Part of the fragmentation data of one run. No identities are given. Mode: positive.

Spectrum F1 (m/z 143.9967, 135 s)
strong (>30%): 84.960 120.024 122.019
medium (5-30%): 97.008 102.970 120.981
weak (<5%): 56.965 78.997

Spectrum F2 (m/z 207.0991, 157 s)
strong (>30%): 84.960 143.997 207.099
medium (5-30%): 57.001 91.927 102.970 109.987

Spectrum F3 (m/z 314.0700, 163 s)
strong (>30%): 218.996 273.042 291.052
medium (5-30%): 156.995 160.991 163.005 175.005 229.050 237.005 271.026 310.078

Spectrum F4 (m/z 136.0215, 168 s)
strong (>30%): 136.022
medium (5-30%): 107.086
weak (<5%): 52.961 55.018 78.112 79.055 91.054 107.049 109.065 117.959 121.089 123.129

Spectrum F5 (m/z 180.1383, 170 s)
strong (>30%): 56.965 97.991 116.002 116.972 134.012 180.138
medium (5-30%): 123.068 139.987 152.024
weak (<5%): 90.948 151.113 155.974 156.970 161.098 166.078

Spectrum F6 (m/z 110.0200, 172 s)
strong (>30%): 87.004
medium (5-30%): 67.054 96.009
weak (<5%): 55.055 68.972 69.070 72.937 77.999 81.070 86.006 105.004

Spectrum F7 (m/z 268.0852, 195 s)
strong (>30%): 227.059 245.069 263.081
medium (5-30%): 171.033 213.897 221.774 245.047 257.951 260.164
weak (<5%): 52.896

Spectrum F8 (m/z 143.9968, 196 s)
strong (>30%): 84.960 120.024 122.019
medium (5-30%): 97.008 102.970 120.981
weak (<5%): 78.997 79.018 102.013 121.966 134.013

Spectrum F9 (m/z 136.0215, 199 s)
strong (>30%): 136.021
medium (5-30%): 107.085
weak (<5%): 60.971 63.047 67.054 76.933 79.054 91.054 93.070 95.085 107.050 130.960 134.012

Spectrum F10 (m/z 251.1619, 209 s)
strong (>30%): 251.161
medium (5-30%): 229.075
weak (<5%): 89.059 92.945 205.851

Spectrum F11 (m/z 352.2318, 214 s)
strong (>30%): 249.195 292.199 352.231
medium (5-30%): 179.993 233.735
weak (<5%): 137.843

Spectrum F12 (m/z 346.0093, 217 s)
strong (>30%): 112.099 302.018
medium (5-30%): 70.065 72.937 90.948 130.965 157.006
weak (<5%): 60.020 62.908 71.929 86.107 114.935 115.979 117.959 132.946 179.058 229.999 243.006 306.229

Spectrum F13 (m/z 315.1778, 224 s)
strong (>30%): 315.177
weak (<5%): 51.065 56.968 78.931 82.087 139.173 220.132 237.795 244.194 299.295

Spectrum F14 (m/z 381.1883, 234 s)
strong (>30%): 381.190
medium (5-30%): 50.972 114.035 114.066 210.857 302.020 346.732

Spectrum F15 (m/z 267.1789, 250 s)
strong (>30%): 267.179
medium (5-30%): 83.022 207.147
weak (<5%): 73.914 78.104 91.031 163.813 225.112

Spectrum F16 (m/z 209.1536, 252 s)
strong (>30%): 84.960 209.150
medium (5-30%): 102.970 114.976 130.965 143.997 149.060 153.993

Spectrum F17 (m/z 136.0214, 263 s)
strong (>30%): 136.021
medium (5-30%): 121.088
weak (<5%): 67.055 91.054 93.070 100.045 100.861 107.049 107.085 111.968

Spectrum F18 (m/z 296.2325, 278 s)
strong (>30%): 114.066 232.928 250.939 296.233
medium (5-30%): 84.960 108.854 176.938 204.934

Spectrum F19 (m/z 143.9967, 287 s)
strong (>30%): 84.960 120.023 121.966 122.019
medium (5-30%): 60.958 62.929 79.018 88.023 97.008 102.970 103.955 120.965 120.980
weak (<5%): 56.965 78.997 134.012

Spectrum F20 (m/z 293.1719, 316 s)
strong (>30%): 132.065 160.060 293.172
medium (5-30%): 95.086 251.139

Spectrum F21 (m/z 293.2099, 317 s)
strong (>30%): 132.065 160.060
medium (5-30%): 135.117 293.209

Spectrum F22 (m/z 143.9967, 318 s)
strong (>30%): 79.018 84.960 88.023 120.024 121.966 122.019
medium (5-30%): 60.958 62.929 70.013 97.008 102.970 103.956 120.965
weak (<5%): 56.965 120.981

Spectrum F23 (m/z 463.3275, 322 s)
strong (>30%): 61.914 66.061 154.060

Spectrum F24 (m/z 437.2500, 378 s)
strong (>30%): 193.122
medium (5-30%): 95.085 117.866 198.112 213.885 318.976 385.310
weak (<5%): 77.948

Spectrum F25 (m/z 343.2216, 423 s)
strong (>30%): 112.099 343.222
medium (5-30%): 70.065 302.019
weak (<5%): 156.908 228.192 300.025

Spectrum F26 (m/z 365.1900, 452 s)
strong (>30%): 299.130 301.146 319.156
medium (5-30%): 279.103 281.120 283.135
weak (<5%): 57.909 65.083 70.958 72.937 81.071 82.107 249.244 249.920 282.121 297.113 302.148 320.159 324.161 337.166 343.140

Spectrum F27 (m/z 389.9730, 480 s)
strong (>30%): 132.003 146.019 279.004 291.972 301.992 321.982 345.984 389.974
medium (5-30%): 105.988 149.898 169.925 204.941 218.958 223.962 273.962 317.705

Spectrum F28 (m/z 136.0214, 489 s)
strong (>30%): 136.021
weak (<5%): 70.942 91.054 93.070 94.900 95.060 100.058 107.085 109.076 111.968 121.089

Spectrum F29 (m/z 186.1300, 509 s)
strong (>30%): 186.128
medium (5-30%): 88.022 122.964
weak (<5%): 93.070 120.965 145.981

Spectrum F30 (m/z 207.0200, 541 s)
strong (>30%): 115.964 133.974
medium (5-30%): 116.972 165.991 184.001
weak (<5%): 80.948 113.963 156.991

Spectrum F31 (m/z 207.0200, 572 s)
strong (>30%): 115.964
medium (5-30%): 133.974 165.990 184.001
weak (<5%): 116.971 156.990

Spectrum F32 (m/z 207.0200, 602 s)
strong (>30%): 115.964 133.975
medium (5-30%): 116.972 184.001
weak (<5%): 156.991 165.991

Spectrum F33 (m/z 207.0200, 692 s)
strong (>30%): 115.964 133.974
medium (5-30%): 165.991 184.002
weak (<5%): 116.972

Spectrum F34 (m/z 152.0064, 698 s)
strong (>30%): 88.004 97.009
medium (5-30%): 89.002 98.007 100.014 111.020 115.964 133.975 138.980
weak (<5%): 106.015 109.018 116.972

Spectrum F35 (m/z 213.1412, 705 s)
strong (>30%): 129.048 131.930 145.043 149.940 213.142
medium (5-30%): 90.903 179.100 195.131 197.110
weak (<5%): 55.055 83.086 88.075 103.866 131.027 147.022 148.944 167.035 167.951 170.190 172.956

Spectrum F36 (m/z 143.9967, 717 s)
strong (>30%): 79.018 84.960 88.023 121.966 122.019
medium (5-30%): 56.965 60.958 61.928 62.929 70.013 97.008 102.970 103.955 120.024 120.965 120.980
weak (<5%): 80.016 81.014 89.021 97.028 98.096 116.972 118.967 119.968

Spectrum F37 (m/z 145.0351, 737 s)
strong (>30%): 122.019
medium (5-30%): 84.960 97.008 121.966
weak (<5%): 62.930 102.970 104.008

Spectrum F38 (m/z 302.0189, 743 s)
strong (>30%): 112.099
medium (5-30%): 70.065 90.948 114.935 116.951 237.908 302.020
weak (<5%): 71.930 72.937 84.960 97.076 99.948 217.253 243.006 288.793 299.000

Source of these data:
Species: Homo sapiens
Acquired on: Q Exactive
Preparation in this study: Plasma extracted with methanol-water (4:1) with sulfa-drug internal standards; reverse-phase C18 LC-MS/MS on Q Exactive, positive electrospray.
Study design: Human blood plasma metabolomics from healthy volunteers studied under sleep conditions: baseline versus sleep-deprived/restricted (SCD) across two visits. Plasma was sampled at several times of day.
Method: C18 positive mode Q Exactive
Sampling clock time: 17:20
Time: Visit1
Extract: methanol-water (4:1)
Material: blood plasma
Clinical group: sleep deprivation
Project: ONR Primary - Human-Plasma
MassIVE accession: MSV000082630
